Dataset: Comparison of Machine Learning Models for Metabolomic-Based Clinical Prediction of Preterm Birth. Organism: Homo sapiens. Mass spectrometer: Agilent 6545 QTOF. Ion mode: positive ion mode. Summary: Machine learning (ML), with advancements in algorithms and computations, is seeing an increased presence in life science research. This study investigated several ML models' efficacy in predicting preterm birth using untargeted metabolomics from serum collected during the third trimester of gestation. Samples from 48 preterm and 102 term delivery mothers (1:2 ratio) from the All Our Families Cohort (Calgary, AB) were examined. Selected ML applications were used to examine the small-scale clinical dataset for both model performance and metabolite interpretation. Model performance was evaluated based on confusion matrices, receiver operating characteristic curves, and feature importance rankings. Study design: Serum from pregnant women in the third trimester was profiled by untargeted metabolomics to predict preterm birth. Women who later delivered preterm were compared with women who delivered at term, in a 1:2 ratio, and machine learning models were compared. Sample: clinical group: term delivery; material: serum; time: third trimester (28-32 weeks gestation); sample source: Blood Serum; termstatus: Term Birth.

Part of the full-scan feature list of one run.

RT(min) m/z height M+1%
6.09 143.054 1.0e3 -
6.09 163.568 1.6e3 -
6.10 291.117 1.7e3 -
6.10 247.153 1.2e3 -
6.10 261.107 7.5e2 -
6.10 317.192 5.6e2 -
6.10 236.126 5.6e2 -
6.10 251.125 1.4e3 -
6.10 368.208 5.4e2 -
6.10 390.221 4.6e2 -
6.11 244.026 4.0e2 -
6.11 239.161 1.5e3 -
6.11 508.315 7.5e2 -
6.12 172.132 4.6e2 -
6.13 283.151 2.0e3 21
6.13 145.034 4.4e2 -
6.13 178.086 2.0e3 -
6.13 255.119 1.2e3 -
6.14 271.150 1.4e3 -
6.15 225.110 9.6e2 -
6.15 141.554 5.1e2 -
6.16 202.099 1.0e3 -
6.16 247.092 4.3e2 -
6.16 224.080 3.9e2 -
6.17 265.140 9.7e2 -
6.17 158.002 4.8e2 -
6.18 285.095 1.1e3 -
6.18 412.234 4.1e2 -
6.19 551.338 2.6e3 -
6.19 171.101 5.1e2 -
6.20 303.119 1.3e3 -
6.20 134.546 9.4e2 -
6.20 125.095 8.9e2 -
6.20 347.158 6.4e2 -
6.20 227.059 5.3e2 -
6.20 233.075 1.1e3 -
6.21 552.342 6.0e2 -
6.22 233.114 1.9e3 -
6.22 477.265 4.0e2 -
6.22 209.078 6.4e2 -
6.22 325.160 4.7e2 -
6.22 238.107 4.2e2 -
6.23 236.128 6.5e2 -
6.23 361.218 4.2e2 -
6.24 357.187 1.8e3 -
6.24 596.368 6.0e2 -
6.25 239.161 2.2e3 -
6.25 241.140 9.5e2 -
6.25 302.231 7.2e2 -
6.26 595.364 2.0e3 -
6.26 305.135 8.4e2 -
6.26 231.099 7.1e2 -
6.26 263.125 4.8e2 -
6.27 237.109 1.6e3 -
6.27 180.048 1.4e3 -
6.27 183.149 7.2e2 -
6.27 341.192 7.1e2 -
6.28 177.006 5.2e2 -
6.28 197.078 1.3e3 -
6.28 225.146 6.0e2 -
6.29 521.291 4.8e2 -
6.29 285.130 5.0e2 -
6.30 249.109 1.3e3 -
6.31 227.127 8.0e2 -
6.31 289.101 6.9e2 -
6.31 123.080 5.0e2 -
6.32 639.391 1.4e3 26
6.32 311.181 4.9e2 -
6.32 223.093 6.4e2 -
6.33 235.130 1.6e3 -
6.33 302.031 4.8e2 -
6.33 105.033 4.4e2 -
6.34 261.109 2.3e3 15
6.34 363.216 6.7e2 -
6.34 177.090 4.2e2 -
6.35 117.069 5.1e2 -
6.35 294.167 4.1e2 -
6.36 323.145 4.1e2 -
6.36 353.202 7.9e2 54
6.37 209.114 1.6e3 -
6.37 299.145 9.6e2 -
6.37 208.075 5.6e2 -
6.38 252.156 8.0e2 -
6.38 609.343 4.1e2 -
6.39 683.416 6.8e2 -
6.39 190.086 6.4e2 -
6.39 235.094 2.1e3 -
6.39 130.065 4.0e2 -
6.40 279.155 1.1e3 -
6.40 157.079 6.7e2 -
6.40 197.115 4.7e2 -
6.41 242.114 4.8e2 -
6.41 357.187 2.6e3 -
6.41 222.146 1.8e3 -
6.41 265.103 5.3e2 -
6.42 285.130 1.2e3 -
6.42 255.192 1.1e3 -
6.42 351.176 4.1e2 -
6.43 375.216 8.2e2 -
6.43 155.038 4.0e2 -
6.43 122.096 2.4e3 -
6.43 337.161 1.4e3 -
6.43 252.123 1.2e3 -
6.44 121.088 5.1e2 -
6.45 277.140 1.1e3 -
6.46 329.155 5.9e2 -
6.46 195.099 1.4e3 -
6.46 243.156 1.1e3 -
6.46 291.156 4.9e2 -
6.46 245.131 4.0e2 -
6.47 341.192 8.8e2 -
6.47 397.229 9.4e2 37
6.47 419.743 4.0e2 -
6.48 279.119 5.0e2 -
6.48 268.224 6.6e2 -
6.48 107.085 4.8e2 -
6.49 241.176 6.2e2 -
6.49 214.917 4.0e2 -
6.49 433.275 1.0e3 -
6.49 241.104 5.6e2 -
6.52 214.143 8.0e2 -
6.52 238.177 1.4e3 -
6.52 419.242 6.2e2 -
6.52 339.177 5.3e2 -
6.53 477.302 1.6e3 -
6.53 302.031 1.0e3 -
6.53 304.028 7.2e2 -
6.53 192.107 4.1e2 -
6.54 267.156 5.1e2 -
6.54 219.174 8.8e2 -
6.54 478.304 4.0e2 -
6.55 441.255 6.0e2 -
6.56 193.120 1.5e3 -
6.56 432.255 1.0e3 -
6.57 297.130 7.6e2 -
6.57 167.013 4.1e2 -
6.57 287.182 4.9e2 -
6.58 219.098 6.4e2 -
6.58 294.167 6.2e2 -
6.58 122.096 2.1e3 -
6.58 253.140 1.1e3 -
6.59 267.120 1.6e3 -
6.59 106.066 4.7e2 -
6.59 205.122 4.2e2 -
6.59 521.328 1.9e3 27
6.60 263.125 1.6e3 -
6.60 144.138 1.6e3 -
6.60 256.159 7.3e2 -
6.60 178.122 5.8e2 -
6.60 160.112 5.2e2 -
6.60 311.109 4.5e2 -
6.60 206.117 4.3e2 -
6.62 243.158 1.6e3 18
6.62 170.575 1.2e3 -
6.62 305.134 1.2e3 -
6.62 387.234 1.0e3 -
6.62 150.062 4.9e2 -
6.62 565.354 1.8e3 26
6.62 261.169 1.4e3 -
6.63 285.164 1.1e3 -
6.63 214.143 1.0e3 -
6.63 331.208 9.7e2 -
6.64 263.161 2.5e3 18
6.65 285.130 9.7e2 -
6.66 610.383 4.8e2 -
6.67 401.167 1.4e3 -
6.67 109.101 1.1e3 -
6.67 654.409 4.2e2 -
6.68 311.145 5.6e2 -
6.68 609.380 1.8e3 -
6.68 227.125 1.0e3 -
6.68 142.562 8.7e2 -
6.68 131.001 3.9e2 -
6.69 289.095 5.8e2 -
6.69 653.406 1.4e3 -
6.69 331.151 5.5e2 -
6.70 313.161 2.2e3 -
6.70 315.263 7.0e2 -
6.70 170.154 5.8e2 -
6.70 214.917 4.3e2 -
6.71 119.086 4.2e2 -
6.72 271.115 1.3e3 -
6.72 375.234 1.0e3 -
6.73 360.712 3.9e2 -
6.74 327.176 2.0e3 -
6.74 295.151 1.8e3 16
6.74 208.133 8.1e2 -
6.75 697.432 8.6e2 -
6.75 253.177 4.8e2 -
6.76 269.171 9.3e2 -
6.76 360.211 8.3e2 -
6.76 265.176 5.7e2 -
6.76 301.161 4.0e2 -
6.76 382.224 1.3e3 -
6.77 297.130 6.6e2 -
6.77 741.458 5.4e2 -
6.78 261.109 1.2e3 -
6.78 177.089 6.6e2 -
6.79 183.101 1.2e3 -
6.79 193.120 9.8e2 -
6.79 419.260 6.5e2 -
6.79 257.171 4.8e2 -
6.79 334.236 2.3e3 20
6.79 237.109 2.1e3 -
6.79 226.973 1.0e3 -
6.79 251.124 9.8e2 -
6.79 219.174 6.7e2 -
6.79 382.725 5.5e2 -
6.79 356.217 4.0e2 -
6.80 404.237 1.4e3 36
6.80 112.059 4.3e2 -
6.80 267.119 6.6e2 -
6.81 123.080 9.4e2 -
6.81 205.083 5.9e2 -
6.81 329.192 4.3e2 -
6.82 225.110 4.9e2 -
6.82 188.164 4.2e2 -
6.83 210.146 1.5e3 -
6.83 426.250 1.1e3 -
6.83 231.099 7.1e2 -
6.83 291.156 6.4e2 -
6.83 126.549 5.7e2 -
6.83 217.081 4.1e2 -
6.84 101.949 1.5e3 -
6.84 213.111 4.2e2 -
6.84 426.752 5.3e2 -
6.85 339.176 4.0e2 -
6.85 448.263 8.9e2 56
6.87 315.176 1.7e3 -
6.87 327.176 1.6e3 -
6.88 205.119 2.4e3 -
6.88 492.289 4.7e2 -
6.88 265.176 4.5e2 -
6.89 389.213 6.1e2 -
6.89 369.140 5.2e2 -
6.89 264.157 9.1e2 -
6.89 470.276 6.9e2 48
6.90 325.161 4.9e2 -
6.90 267.156 4.2e2 -
6.90 323.181 4.7e2 -
6.90 319.117 4.2e2 -
6.90 223.130 4.0e2 -
6.91 230.175 1.3e3 -
6.91 304.069 5.5e2 -
6.91 203.128 1.8e3 -
6.91 301.198 1.3e3 -
6.91 271.151 1.1e3 -
6.91 259.053 7.1e2 -
6.91 309.061 6.3e2 -
6.91 298.073 5.9e2 -
6.91 332.068 5.3e2 -
6.91 149.540 4.8e2 -
6.91 514.302 4.3e2 -
6.91 300.073 4.2e2 -
6.92 132.549 2.7e3 -
6.92 153.091 1.5e3 -
6.92 287.079 1.0e3 -
6.92 326.051 1.0e3 -
6.92 274.049 4.1e2 -
6.92 417.046 3.9e2 -
6.92 157.122 2.7e3 11
6.92 195.137 2.6e3 15
6.92 282.101 1.7e3 -
6.92 112.036 1.3e3 -
6.92 302.044 1.3e3 -
6.92 135.080 9.2e2 -
6.92 107.085 9.1e2 -
6.92 471.192 7.9e2 -
6.92 465.176 7.6e2 -
6.92 162.068 5.6e2 -
6.92 310.086 5.6e2 -
6.92 458.158 4.8e2 -
6.92 202.120 4.8e2 -
6.93 142.056 1.8e3 -
6.93 249.145 1.2e3 -
6.93 133.051 4.4e2 -
6.94 226.180 1.4e3 -
6.94 244.190 1.3e3 -
6.94 167.065 6.5e2 -
6.94 242.078 6.1e2 -
6.94 281.135 4.8e2 -
6.94 205.083 4.3e2 -
6.94 223.094 1.5e3 -
6.94 291.119 5.9e2 -
6.94 137.096 4.3e2 -
6.94 411.028 4.3e2 -
6.96 423.198 6.2e2 -
6.96 279.038 1.0e3 -
6.97 355.208 8.9e2 -
6.97 158.154 8.2e2 -
6.98 193.120 5.6e2 -
6.98 256.130 5.3e2 -
6.98 127.073 4.5e2 -
6.99 313.161 6.5e2 -
7.00 265.104 7.8e2 -
7.00 259.130 4.7e2 -
7.01 81.520 1.0e3 -
7.01 207.099 3.9e2 -
7.02 209.151 9.0e2 -
7.02 265.176 4.6e2 -
7.02 151.148 4.7e2 -
7.02 307.150 4.4e2 -
7.03 169.086 9.8e2 -
7.03 253.140 9.8e2 -
7.03 236.162 7.1e2 -
7.05 265.140 7.2e2 -
7.05 122.964 5.4e2 -
7.05 89.507 2.4e3 -
7.05 186.149 7.8e2 -
7.05 251.161 6.9e2 -
7.06 233.114 1.9e3 -
7.06 261.109 1.6e3 -
7.06 313.197 4.9e2 -
7.07 535.343 7.9e2 -
7.07 223.130 4.2e2 -
7.08 491.316 6.6e2 -
7.08 291.119 9.4e2 -
7.08 292.153 6.4e2 -
7.08 177.006 4.7e2 -
7.09 68.993 1.5e3 -
7.09 142.976 1.2e3 -
7.10 145.035 4.1e2 -
7.10 623.396 1.2e3 -
7.10 579.370 9.9e2 35
7.10 253.104 9.5e2 -
7.11 285.203 5.9e2 -
7.11 123.080 5.1e2 -
7.11 219.099 4.6e2 -
7.12 389.232 1.4e3 -
7.12 253.177 1.2e3 -
7.13 667.422 1.1e3 -
7.13 367.218 1.1e3 42
7.13 153.127 7.5e2 -
7.13 171.138 7.1e2 -
7.14 341.192 2.2e3 22
7.14 711.448 7.9e2 -
7.14 269.135 5.0e2 -
7.14 389.733 5.0e2 -
7.15 490.297 1.1e3 -
7.15 535.286 3.9e2 -
7.16 163.075 2.2e3 12
7.16 411.244 1.4e3 43
7.16 142.041 6.3e2 -
7.16 423.199 4.5e2 -
7.16 121.528 4.0e2 -
7.16 145.064 9.2e2 -
7.16 455.773 5.7e2 -
7.17 117.069 5.1e2 -
7.17 178.585 4.1e2 -
7.17 755.474 4.8e2 -
7.18 359.136 2.6e3 -
7.18 328.095 1.3e3 -
7.18 329.102 8.6e2 -
7.18 185.569 8.0e2 -
7.18 369.122 6.4e2 -
7.18 209.048 5.9e2 -
7.18 354.157 4.5e2 -
7.18 239.163 1.8e3 -
7.18 171.102 1.5e3 -
7.18 609.290 8.0e2 -
7.18 169.595 7.9e2 -
7.18 615.307 7.2e2 -
7.18 292.211 6.5e2 -
7.18 238.104 4.0e2 -
7.19 382.143 2.2e3 -
7.19 125.096 1.3e3 -
7.19 158.154 1.1e3 -
7.19 376.126 1.0e3 -
7.19 203.094 6.6e2 -
7.19 221.154 6.6e2 -
7.19 107.085 4.9e2 -
7.19 602.273 4.9e2 -
7.19 268.084 4.7e2 -
7.19 603.278 4.4e2 -
7.20 433.258 1.4e3 -
7.20 404.125 7.6e2 -
7.20 320.182 6.7e2 -
7.20 381.118 5.2e2 -
7.20 373.218 1.0e3 -
7.20 254.247 4.5e2 -
7.20 477.785 4.3e2 -
7.21 398.108 9.5e2 -
7.21 301.198 5.0e2 -
7.21 648.333 4.5e2 -
7.21 360.140 4.2e2 -
7.21 311.145 4.0e2 -
7.21 321.165 5.4e2 -
7.21 390.225 3.9e2 -
7.22 455.271 1.2e3 -
7.22 251.125 1.1e3 -
7.22 477.284 9.9e2 -
7.22 626.352 8.4e2 34
7.22 433.759 5.9e2 -
7.22 466.315 1.3e3 27
7.22 499.799 4.2e2 -
7.23 488.297 1.1e3 32
7.23 223.096 7.8e2 -
7.23 252.634 6.4e2 -
7.23 181.085 5.5e2 -
7.23 339.177 4.9e2 -
